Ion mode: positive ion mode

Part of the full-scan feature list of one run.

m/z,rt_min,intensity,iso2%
330.060,1.83,1.7e2,-
323.085,1.83,6.1e1,-
141.961,1.83,5.6e1,-
332.136,1.84,1.6e2,-
113.035,1.86,8.5e1,-
182.079,1.89,5.8e2,-
165.053,1.89,4.2e2,-
613.159,1.89,2.4e2,-
136.076,1.89,2.3e2,-
484.116,1.89,1.0e2,-
183.086,1.89,9.1e1,-
166.061,1.89,7.4e1,-
308.089,1.89,5.9e1,-
307.079,1.90,2.7e2,-
147.046,1.90,8.5e1,-
269.160,1.90,5.7e1,-
346.053,1.91,1.9e2,-
101.023,1.91,1.5e2,-
152.058,1.91,7.1e1,-
259.046,1.91,6.0e1,-
170.047,1.94,5.9e1,-
269.109,2.00,3.6e2,-
136.061,2.00,3.0e2,-
132.099,2.06,5.7e2,-
152.058,2.06,1.5e2,-
133.105,2.06,7.8e1,-
284.102,2.07,8.1e1,-
334.162,2.14,6.6e1,-
261.146,2.21,8.4e1,-
141.962,2.21,6.3e1,-
335.134,2.27,6.4e1,-
538.127,2.32,7.4e1,-
305.124,2.44,8.8e1,-
247.132,2.48,7.1e1,-
219.968,2.53,6.5e1,-
120.076,2.57,6.6e2,-
167.092,2.57,1.6e2,-
121.084,2.57,1.2e2,-
370.003,2.67,6.9e1,-
281.152,2.70,8.6e1,-
220.119,2.72,3.5e2,-
219.136,2.75,1.5e2,-
219.052,2.80,1.2e2,-
259.046,2.87,1.2e2,-
474.173,2.94,4.0e2,-
319.136,2.94,1.7e2,-
128.953,3.04,6.0e1,-
298.099,3.05,1.1e2,-
113.965,3.06,6.7e1,-
501.123,3.08,1.1e2,-
235.146,3.12,1.6e2,-
448.195,3.17,4.4e2,-
189.073,3.22,1.3e2,-
205.098,3.23,2.6e2,-
307.170,3.26,7.5e1,-
561.242,3.28,2.0e2,-
359.229,3.32,7.3e1,-
231.172,3.36,1.5e2,-
611.162,3.53,6.0e1,-
347.132,3.57,1.0e2,-
438.191,3.59,1.4e2,-
581.144,3.63,4.9e3,-
582.154,3.63,1.8e3,6
1161.293,3.63,1.3e2,-
563.138,3.63,1.3e2,-
603.136,3.63,1.2e2,-
580.143,3.63,1.1e2,-
613.137,3.63,1.0e2,-
693.082,3.63,1.0e2,-
1214.193,3.63,6.3e1,-
607.598,3.63,5.7e1,-
579.130,3.64,5.9e1,-
177.056,3.67,1.0e2,-
401.162,3.71,5.9e1,-
408.180,3.78,1.1e2,-
265.156,3.80,7.2e1,-
595.162,3.81,1.5e2,-
634.064,3.81,1.0e2,-
582.154,3.81,3.9e3,8
1161.296,3.81,2.6e2,25
563.142,3.81,2.0e2,-
1741.443,3.81,1.6e2,60
1214.206,3.81,1.3e2,66
608.106,3.81,1.2e2,-
607.600,3.81,8.6e1,27
581.891,3.81,5.4e1,-
580.142,3.82,2.4e2,-
603.134,3.82,1.8e2,16
613.142,3.82,1.7e2,-
579.134,3.82,1.6e2,-
1183.279,3.82,1.0e2,26
635.082,3.82,7.8e1,-
583.691,3.82,6.1e1,-
680.066,3.83,7.7e1,-
681.071,3.83,7.0e1,-
727.206,3.86,8.2e1,-
408.181,3.86,1.5e2,-
581.146,3.88,4.3e3,-
245.187,3.89,1.1e2,-
1145.299,3.90,8.7e1,-
